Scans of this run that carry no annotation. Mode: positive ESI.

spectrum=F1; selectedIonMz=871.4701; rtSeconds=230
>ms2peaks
777.4907;16
776.4903;32
687.3408;33
678.9028;17
569.2767;22
552.3779;36
551.3734;100
523.3792;16
509.8227;26
509.3216;41
483.2271;56
467.2694;23
445.7942;15
445.2908;29
388.7477;21
372.1926;16
355.1673;43
340.1664;31
258.1111;17
226.1217;71
205.1214;21
101.0735;16

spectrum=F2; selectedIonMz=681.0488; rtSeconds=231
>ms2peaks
552.3774;41
551.3752;100
523.3837;32
467.2648;17
445.2911;17
388.7482;21
340.1668;53
339.2081;14
324.7163;15
257.1293;15
240.1010;16
227.1048;22
226.1224;75
198.1271;15
136.0778;22
129.1051;52
120.0825;35
116.0732;34
115.0895;22
101.0722;29
86.0967;16
84.0833;26

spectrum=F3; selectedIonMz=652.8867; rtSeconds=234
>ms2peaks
637.3613;15
636.3634;42
530.3060;15
522.3185;19
494.3219;22
464.2713;19
457.2525;55
440.2271;32
351.1888;16
325.1945;26
323.1519;14
296.2056;15
280.1718;17
246.1501;16
228.1399;16
212.1086;100
184.1133;21
133.0646;22
129.1060;32
120.0828;15
110.0738;17
86.0991;35

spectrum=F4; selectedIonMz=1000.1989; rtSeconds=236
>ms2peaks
1000.1927;5
998.5121;8
985.9019;6
985.6974;9
985.5040;11
985.3032;11
985.1031;12
984.9017;18
984.7037;11
984.4941;9
984.3069;8
244.1710;6
235.1249;6
216.1031;9
200.1457;8
157.1370;8
145.0635;10
131.0865;5
129.1057;100
101.0749;6
86.0997;40
84.0841;13

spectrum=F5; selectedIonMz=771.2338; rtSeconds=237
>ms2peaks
753.2200;7
735.2091;10
706.2026;5
705.1985;13
681.1978;5
651.1891;8
615.1669;8
585.1527;6
463.1310;5
409.1017;6
391.0922;6
385.1014;5
379.0905;5
369.1278;9
367.0917;7
337.0806;5
313.0788;5
301.0767;13
283.0674;5
208.0743;12
207.0702;100
175.0424;12

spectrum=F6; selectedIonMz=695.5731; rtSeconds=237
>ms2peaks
689.2075;9
689.0632;14
343.2043;24
244.1717;17
244.1092;8
226.1620;13
216.1150;18
212.1042;16
187.0878;9
170.0642;13
160.0990;11
159.0949;100
145.0652;29
132.0836;20
130.0686;15
129.1044;26
120.0851;31
117.0704;17
110.0741;25
86.1001;10
84.0846;16
70.0695;9

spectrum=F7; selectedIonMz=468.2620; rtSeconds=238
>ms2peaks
468.2624;33
465.2861;5
452.2389;15
451.2346;37
323.2232;10
322.2196;55
305.1953;7
293.2135;5
292.2110;16
275.1809;14
249.1366;5
248.1344;21
234.1153;6
205.1103;12
204.1070;75
178.0620;13
177.0586;100
159.0961;4
148.0522;7
147.0482;73
145.0320;18
129.1044;6

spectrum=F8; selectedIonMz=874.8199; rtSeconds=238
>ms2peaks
821.5838;19
821.4230;26
821.2576;34
821.0859;59
820.9227;39
820.7523;30
820.5775;21
776.4945;19
582.3060;19
552.3837;32
551.3827;60
509.3287;21
483.2320;41
355.1689;32
340.1681;21
244.1742;20
226.1245;53
200.1446;20
129.1061;100
116.0733;58
101.0740;28
86.0993;64

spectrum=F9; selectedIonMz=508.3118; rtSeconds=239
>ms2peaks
498.3185;19
486.3554;14
398.2480;19
370.2519;15
370.2200;28
299.1823;22
285.1986;14
285.1631;22
272.1667;70
242.1560;29
228.1754;14
197.1330;44
175.1091;17
169.1371;65
136.0791;14
129.1046;81
120.0837;100
110.0744;14
101.0744;17
86.0991;16
84.0839;19
70.0673;22

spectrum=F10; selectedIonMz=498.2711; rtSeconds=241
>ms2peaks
498.2733;25
482.2504;9
481.2448;21
459.2420;3
323.2223;13
322.2197;36
305.1935;7
248.1340;8
235.1218;7
234.1163;33
178.0612;11
177.0586;100
169.1388;4
149.0626;3
146.1688;4
145.0309;26
129.1419;3
129.1067;8
120.0824;6
117.0346;4
110.0728;3
86.0992;4

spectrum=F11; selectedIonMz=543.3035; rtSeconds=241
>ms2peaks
358.1940;7
312.1816;6
245.1190;8
244.1620;7
244.1121;31
227.0832;8
215.1428;25
198.1318;6
188.1090;8
187.1125;100
170.0654;7
159.0964;12
143.1222;8
136.0825;7
130.0673;18
129.1060;19
120.0854;11
110.0723;10
101.0748;9
86.0997;15
84.0840;7
70.0689;9

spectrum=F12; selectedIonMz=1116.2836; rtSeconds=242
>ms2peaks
1018.6411;32
1017.6488;72
963.5415;26
841.4767;40
840.4760;100
678.9078;26
582.3035;27
566.3449;25
552.3783;21
551.3789;90
531.2633;69
514.2382;28
513.2534;24
483.2362;23
438.2837;28
403.2033;29
386.1908;23
385.1920;34
275.1430;53
258.1143;38
257.1292;65
147.0796;41

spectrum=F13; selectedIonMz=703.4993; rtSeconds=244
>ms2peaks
703.5021;32
701.6424;14
701.4975;17
701.4075;100
701.2133;12
701.0674;15
448.2621;13
391.2440;10
245.1741;10
244.1709;74
226.1597;34
147.1146;25
143.1217;14
130.0900;14
129.1055;99
120.0835;100
116.0739;11
115.0892;14
86.0995;32
84.0836;67
84.0478;10
70.0684;31

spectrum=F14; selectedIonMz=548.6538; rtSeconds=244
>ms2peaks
428.2696;21
411.2443;10
298.1447;7
251.0556;6
247.1510;8
244.1337;15
237.1381;9
226.1230;13
219.1530;33
215.1452;5
215.1072;6
212.1443;7
203.0704;6
201.1281;6
175.0763;11
156.0813;6
136.0789;8
129.1066;38
121.0872;11
120.0834;100
86.0988;11
84.0835;6

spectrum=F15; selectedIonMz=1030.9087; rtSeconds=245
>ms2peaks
1018.6409;23
1017.6396;33
585.3556;37
584.3541;100
582.3043;21
552.3886;13
551.3781;40
483.2299;28
438.2831;23
374.2091;23
354.1876;15
340.1684;12
310.2204;21
275.1411;86
258.1147;54
257.1307;70
241.0845;13
228.1381;16
211.1486;23
183.1522;13
147.0803;35
130.0533;17

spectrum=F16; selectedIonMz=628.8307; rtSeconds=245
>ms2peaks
584.2796;18
485.2098;21
469.2529;18
456.2563;24
370.1803;55
333.1629;23
316.1361;46
315.1522;59
270.1291;19
259.1457;24
242.1549;75
228.1394;21
205.1013;38
189.0773;15
188.0748;100
186.0926;15
185.0963;17
183.1169;14
159.0951;22
131.1202;22
101.0735;21
86.0993;20

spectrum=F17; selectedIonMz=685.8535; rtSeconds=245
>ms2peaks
597.3116;17
584.2828;22
570.3001;23
485.2108;21
469.2502;20
455.2723;18
370.1798;50
356.1999;67
343.1692;29
333.1625;29
316.1372;50
315.1518;62
270.1313;20
259.1463;17
228.1389;62
205.1021;38
201.1464;16
200.1437;100
188.0745;72
183.1164;18
159.0962;18
101.0735;29

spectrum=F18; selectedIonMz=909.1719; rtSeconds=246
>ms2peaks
889.5829;24
836.4604;16
800.4312;32
776.4958;28
679.4079;17
678.9042;19
582.3015;20
569.2801;21
552.3806;37
551.3797;100
509.8261;24
509.3245;45
483.2301;54
467.2713;27
445.2943;25
388.7517;24
372.1961;18
355.1693;35
340.1687;35
318.2089;19
226.1238;52
219.1383;94

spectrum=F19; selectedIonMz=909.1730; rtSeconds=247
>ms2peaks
889.5807;20
800.4310;28
776.4921;29
679.4090;17
678.9071;25
582.2968;18
569.2799;22
552.3809;36
551.3787;100
509.8252;20
509.3240;41
483.2309;55
467.2727;24
445.2945;24
388.7517;23
355.1689;44
340.1692;35
258.1145;18
229.1585;34
226.1233;58
219.1384;96
132.1052;18

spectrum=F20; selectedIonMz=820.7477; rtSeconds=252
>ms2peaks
820.7477;64
818.7461;18
818.5735;28
818.4168;53
818.2545;23
817.9121;24
813.1810;23
797.2349;16
769.4530;17
302.1781;17
245.1749;16
244.1704;93
239.1565;22
226.1591;52
226.1248;25
169.1328;23
147.1152;21
129.1049;73
120.0820;100
86.0991;32
84.0839;52
70.0693;36

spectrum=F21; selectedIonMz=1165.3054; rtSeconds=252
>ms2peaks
1018.6426;46
1017.6395;79
988.5560;54
987.5450;100
963.5469;42
963.0418;39
889.5794;23
678.9069;23
678.3366;58
582.3006;25
552.3818;36
551.3784;73
550.2745;27
422.2128;32
404.2028;23
385.1894;25
368.1638;25
294.1512;60
277.1227;40
276.1377;24
257.1326;29
240.1034;33

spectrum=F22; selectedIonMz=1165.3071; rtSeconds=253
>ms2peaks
1018.6445;50
1017.6399;68
988.5490;38
987.5460;83
963.5391;32
963.0471;32
889.5786;22
678.3323;45
582.3052;30
566.3436;23
551.3776;100
550.2742;32
483.2256;25
438.2812;31
422.2082;41
404.2025;34
385.1905;34
294.1526;66
277.1233;29
276.1400;42
257.1299;48
240.1022;28

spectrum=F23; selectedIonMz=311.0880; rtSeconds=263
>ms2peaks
311.0878;20
246.1118;2
245.1091;13
230.0855;5
218.0278;8
173.0624;8
158.0117;2
157.0831;6
157.0180;3
156.0805;100
156.0151;42
155.0722;9
154.0648;12
141.0566;4
127.0531;4
125.0617;3
120.0594;1
110.0631;3
109.0506;3
108.0473;35
93.0579;2
92.0524;19

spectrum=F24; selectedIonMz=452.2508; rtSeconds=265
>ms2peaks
452.2526;12
434.2331;3
270.1839;2
269.1777;3
258.1158;4
185.0809;6
184.0777;100
149.1341;2
125.0023;10
120.0862;1
105.1134;2
104.1096;18
98.9888;1
86.0992;2

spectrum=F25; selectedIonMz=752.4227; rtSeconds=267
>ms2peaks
677.0554;7
676.3741;8
643.6830;11
643.3487;6
614.2968;5
613.3588;8
476.2987;8
444.1952;6
426.1877;9
343.1482;9
327.2117;17
315.1456;5
267.1521;7
229.1431;18
228.1387;100
212.1036;9
211.1143;21
200.1456;11
129.1048;9
117.1052;21
101.0732;7
86.0978;6

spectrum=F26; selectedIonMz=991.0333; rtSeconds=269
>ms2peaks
939.4684;26
815.4591;32
629.3721;24
597.3156;27
570.3020;51
516.2888;58
498.2774;30
455.2708;50
388.2285;66
371.2020;35
370.2168;52
356.1999;100
354.1817;27
343.1690;45
260.1665;76
257.1313;45
243.1395;34
242.1558;44
240.1046;34
228.1406;58
200.1444;44
101.0736;22

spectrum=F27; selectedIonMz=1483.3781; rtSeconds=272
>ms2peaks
376.1579;8
330.1739;11
316.1365;24
303.1474;7
302.1404;48
284.1273;20
275.1085;8
270.1292;12
231.1014;34
213.0916;47
205.1013;48
189.0797;8
188.0742;91
185.0949;8
159.0945;61
146.0621;7
137.0821;8
136.0785;100
130.0682;14
101.0733;12
86.0994;8
84.0456;8

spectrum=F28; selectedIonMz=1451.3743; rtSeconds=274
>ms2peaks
1448.3794;3
1448.2574;4
1448.1720;3
1447.9366;2
394.1713;4
330.1732;6
316.1362;4
233.1080;3
232.1055;12
231.1023;100
213.0914;11
205.1020;8
188.0745;14
159.0940;8
137.0816;8
136.0787;82
130.0674;3
119.0507;4
118.0891;2
91.0569;3
86.1001;3
70.0684;5

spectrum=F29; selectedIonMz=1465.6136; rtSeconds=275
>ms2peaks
376.1594;6
331.1700;6
330.1730;27
316.1357;6
312.1614;6
302.1395;14
284.1340;10
275.1094;5
231.1019;24
214.0951;6
213.0912;48
205.1017;12
188.0743;17
160.0989;5
159.0955;35
137.0813;8
136.0789;100
130.0677;7
120.0847;8
119.0508;8
118.0886;14
70.0679;11

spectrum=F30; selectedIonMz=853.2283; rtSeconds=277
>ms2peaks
835.4388;9
834.4338;19
796.9532;12
740.9150;15
740.4135;16
671.3602;8
545.3297;7
451.2382;7
367.1645;9
354.1844;9
284.1323;13
226.1243;13
213.1679;17
207.0699;7
188.1150;10
187.1119;100
185.1711;10
136.0789;10
130.0698;7
120.0857;7
86.0989;9
70.0675;11

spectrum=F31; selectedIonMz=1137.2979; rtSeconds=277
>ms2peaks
1075.6084;9
951.4886;9
891.0162;16
890.5063;17
890.0180;17
806.9445;11
796.9459;9
740.4119;12
598.3109;10
543.3107;9
451.2394;14
355.1805;11
354.1836;51
337.1609;10
312.2367;9
257.1310;12
243.1486;18
226.1256;40
213.1648;14
188.1117;9
187.1109;100
101.0761;10

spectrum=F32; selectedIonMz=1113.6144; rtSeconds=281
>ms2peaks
952.4872;11
951.4858;12
854.9944;10
807.4316;8
709.3638;8
707.3610;20
598.3092;26
570.3114;7
482.2482;19
451.2405;14
390.1925;9
355.1876;30
354.1830;100
344.1609;8
257.1309;18
245.1337;14
243.1514;15
242.1555;7
226.1235;86
217.1401;9
198.1259;12
120.0842;13

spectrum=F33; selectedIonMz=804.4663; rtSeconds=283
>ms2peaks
618.3588;15
617.3565;37
590.3677;9
589.3616;27
572.3338;6
506.2792;6
505.2747;27
504.2721;100
476.2753;13
447.2474;7
431.2753;8
391.1844;17
357.1996;21
334.1613;7
329.2254;6
329.2039;9
284.2025;6
261.1664;22
244.1138;19
233.1700;12
187.1120;31
159.0950;25

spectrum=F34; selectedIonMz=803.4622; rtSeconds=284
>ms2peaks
618.3566;17
617.3553;44
590.3644;9
589.3626;22
506.2694;8
505.2714;27
504.2726;100
476.2773;16
447.2484;10
392.1903;10
391.1844;31
357.1999;23
334.1631;14
329.2047;9
284.2050;9
261.1670;25
244.1124;31
233.1683;14
187.1117;45
159.0952;31
120.0827;8
86.0992;16

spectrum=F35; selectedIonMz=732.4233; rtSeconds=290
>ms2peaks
618.3624;12
617.3555;33
590.3691;13
589.3693;26
506.2800;8
505.2753;37
504.2717;100
477.2771;8
476.2765;17
447.2497;11
391.1852;36
357.1992;27
334.1624;15
329.2234;13
301.2321;7
261.1664;34
244.1127;49
233.1682;26
159.0954;51
130.0672;12
116.0733;8
86.0988;9

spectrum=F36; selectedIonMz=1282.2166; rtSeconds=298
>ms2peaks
711.3597;19
695.3657;17
685.3459;14
614.3047;15
551.3777;29
486.2446;13
470.2508;14
452.2428;12
451.2397;50
441.2205;14
389.1903;18
354.1853;29
323.1786;20
257.1311;23
240.1032;14
233.1330;17
226.1232;100
217.1371;13
198.1286;23
115.0894;21
101.0730;15
84.0470;13

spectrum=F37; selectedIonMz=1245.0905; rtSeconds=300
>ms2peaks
1245.0962;34
711.3615;18
696.3782;13
551.3788;24
486.2453;12
470.2510;15
452.2464;14
451.2379;34
441.2202;11
423.2459;12
389.1922;12
354.1852;30
323.1799;11
240.1046;18
230.1180;49
227.1252;14
226.1233;100
198.1306;16
120.0837;19
115.0895;17
101.0729;21
84.0477;11

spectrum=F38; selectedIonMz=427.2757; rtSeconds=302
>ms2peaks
427.2759;100
425.2599;3
367.1881;2
335.2277;2
297.1775;7
297.1510;4
136.0650;5
118.0893;7

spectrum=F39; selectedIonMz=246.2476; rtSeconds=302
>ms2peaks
246.2477;100
228.2349;30
202.2216;7
107.0927;4
106.0891;14
102.0936;7
88.0793;10

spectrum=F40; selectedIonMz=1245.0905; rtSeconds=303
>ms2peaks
1245.0874;53
711.3602;14
551.3792;36
470.2548;22
467.2693;17
451.2413;37
385.1939;18
354.1852;41
337.1596;15
325.1601;26
323.1778;22
268.1350;18
257.1306;16
240.1033;17
233.1326;13
231.1212;13
230.1185;100
226.1231;82
198.1259;26
120.0834;33
115.0898;22
101.0738;14

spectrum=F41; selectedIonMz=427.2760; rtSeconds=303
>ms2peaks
427.2762;90
425.2570;11
297.1794;7
136.0631;8
118.0888;100
116.0748;8

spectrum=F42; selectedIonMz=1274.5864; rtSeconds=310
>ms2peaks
1274.5894;100
1268.9125;16
1268.5859;17
1268.2529;20
1267.9122;17
1267.5719;10
1264.9309;14
1264.5819;9
1262.2491;10
442.2385;9
424.2283;12
357.2177;11
325.1574;25
307.1456;15
286.1463;12
268.1335;17
250.1246;9
244.1333;25
242.1164;12
226.1238;19
155.0847;13
120.0834;17

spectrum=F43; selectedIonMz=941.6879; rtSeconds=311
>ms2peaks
941.6872;13
442.2414;14
424.2256;16
373.2302;16
325.1572;35
307.1454;25
276.1442;14
268.1337;32
250.1237;17
242.1192;27
224.1066;37
217.1380;13
187.1121;74
173.1317;19
165.1055;20
155.0844;30
129.1050;40
127.0891;30
120.0830;100
101.0739;16
86.0995;21
70.0685;13

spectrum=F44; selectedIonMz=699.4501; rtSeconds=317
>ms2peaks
699.4510;12
697.4334;6
403.2160;3
389.2137;2
388.2154;15
387.2141;75
386.1990;3
385.1961;25
373.1993;4
371.2075;3
370.2715;3
370.2071;23
369.2022;100
368.1918;2
367.1942;9
354.2376;3
353.2401;19
351.1879;5
247.0907;4
229.0793;2
120.0842;2

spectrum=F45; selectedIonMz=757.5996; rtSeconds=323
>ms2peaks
401.2821;6
381.3056;5
380.3058;31
379.3035;100
363.3000;6
362.2973;18
361.2918;87
344.2638;9
184.0772;5

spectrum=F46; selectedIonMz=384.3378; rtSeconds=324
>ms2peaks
366.3268;13
365.3219;47
350.3045;3
349.3004;27
348.2956;100
331.2881;2
330.2822;6
231.2190;3
175.1513;3
161.1387;3
147.1196;6
133.1039;4
123.1171;3
121.1039;6
119.0891;3
105.0721;3
98.0630;3
95.0878;4
93.0728;3
91.0550;2
81.0734;3
72.0834;10

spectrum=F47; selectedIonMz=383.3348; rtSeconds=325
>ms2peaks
381.2646;11
381.2381;5
366.3262;8
365.3238;35
349.3015;14
349.2107;5
348.2951;100
330.2809;7
327.0871;6
231.2152;5
149.1355;7
121.1069;4
111.0837;6
93.0725;6
81.0722;9
79.0578;7
72.0836;9

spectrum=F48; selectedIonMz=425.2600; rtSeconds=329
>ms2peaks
425.2637;48
407.3014;19
406.3006;63
396.2958;18
379.3066;16
378.3101;31
369.2025;18
335.2249;64
310.2480;30
292.2343;19
263.0614;17
245.0537;22
167.0279;24
138.1308;100
131.0029;18
102.0941;24

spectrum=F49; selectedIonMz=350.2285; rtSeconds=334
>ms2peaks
333.1805;7
277.2213;5
277.0989;4
276.0935;15
258.0837;15
257.0748;7
248.0915;9
247.0895;100
240.0711;7
229.0791;46
217.0800;8
211.0685;9
199.0653;4
173.1203;30
156.1143;5
155.1099;31
135.1198;4
123.1201;5
119.0890;6
110.1063;4
109.1039;43
81.0719;8

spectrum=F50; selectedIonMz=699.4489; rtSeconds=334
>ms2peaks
699.4495;15
405.2249;2
391.2056;1
389.2187;4
388.2168;19
387.2133;100
370.2064;4
369.2019;22
367.2160;2
354.2357;1
353.2365;3
351.1881;1
247.0896;2

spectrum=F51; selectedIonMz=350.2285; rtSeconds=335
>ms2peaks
335.2250;38
295.2339;51
277.2197;28
276.0924;17
275.0849;18
261.1046;22
259.0893;20
258.0837;31
255.1006;19
247.0878;100
241.0698;14
229.0772;64
217.0768;16
173.1199;51
161.1370;16
156.1108;16
155.1105;53
147.1192;15
141.1319;36
109.1033;42
107.0891;14
97.1058;22

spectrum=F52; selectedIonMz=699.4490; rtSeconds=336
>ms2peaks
699.4432;12
697.4300;4
681.4468;2
389.2152;7
388.2163;23
388.1786;3
387.2132;94
385.1871;6
375.2118;4
373.2047;2
371.2010;3
370.2070;19
369.2026;100
368.1654;3
367.2570;3
367.2121;5
367.1637;5
355.1982;3
354.2395;3
353.2379;11
352.1997;2
351.1883;11

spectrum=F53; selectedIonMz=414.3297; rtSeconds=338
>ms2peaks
414.3306;8
387.2163;10
370.2090;6
369.2021;36
367.1827;6
366.3050;9
351.1871;11
273.1082;7
213.0890;5
118.0882;100

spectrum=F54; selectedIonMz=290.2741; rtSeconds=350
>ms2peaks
290.2741;41
273.2633;3
272.2621;5
243.2559;17
242.2515;100
122.0862;3
118.0875;9
105.0725;3
88.0790;10

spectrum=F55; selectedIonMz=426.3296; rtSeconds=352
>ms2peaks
426.3296;48
424.3139;20
409.3208;4
408.3169;15
406.3046;4
381.3254;22
380.3235;100
378.3067;5
363.3174;6
362.3112;18
295.2313;6
294.2488;8
292.2313;6
277.2198;10
270.2105;8
268.1957;18
212.1322;10
194.1178;8
151.1156;6
138.1317;10
125.0992;5
109.1025;5

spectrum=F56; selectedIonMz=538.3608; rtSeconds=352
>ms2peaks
538.3597;24
535.3187;3
519.3317;4
349.1543;4
258.1150;3
184.0767;100
125.0042;5
104.1097;18
86.0987;4

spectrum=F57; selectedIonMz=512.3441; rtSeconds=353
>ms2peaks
512.3447;39
495.3350;3
494.3323;6
329.2755;2
311.2637;3
258.1166;4
185.0804;6
184.0765;100
125.0020;6
105.1130;1
104.1093;23
86.0997;3

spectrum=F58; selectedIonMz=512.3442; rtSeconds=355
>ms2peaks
512.3431;28
495.3308;2
494.3342;5
419.1946;1
311.2609;4
258.1151;6
186.0816;1
185.0809;7
184.0767;100
125.0029;5
105.1123;2
104.1095;27
86.0994;5

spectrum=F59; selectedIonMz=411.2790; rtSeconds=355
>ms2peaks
411.2785;100
409.2762;3
394.3037;2
367.3040;4
366.3061;16
349.2998;2
348.2975;2
337.2327;3
255.1861;3
236.1679;2
97.1050;2

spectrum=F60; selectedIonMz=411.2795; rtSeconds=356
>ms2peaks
411.2787;100
409.2631;12
366.3055;14

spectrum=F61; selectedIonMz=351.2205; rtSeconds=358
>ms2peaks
351.2198;100
335.1996;5
333.1798;5
195.1033;17
159.1210;6
109.1032;6

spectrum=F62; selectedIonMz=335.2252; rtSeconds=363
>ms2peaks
335.2251;100
281.1468;10

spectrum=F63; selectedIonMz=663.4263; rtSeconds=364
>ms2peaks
663.4268;11
661.4053;2
622.0400;14
387.2154;4
371.1936;3
370.2016;15
369.2003;65
353.2330;2
353.1941;2
352.1951;21
351.1912;100
349.2039;5
336.2295;4
335.2250;24
281.1468;3
259.1268;3
259.0933;2

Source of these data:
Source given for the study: food metagenome
Mass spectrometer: maXis
Material: food
Extract: ethanol-water
Method: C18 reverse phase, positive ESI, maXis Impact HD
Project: GFOP - Food - Plate1-26;28
Accession: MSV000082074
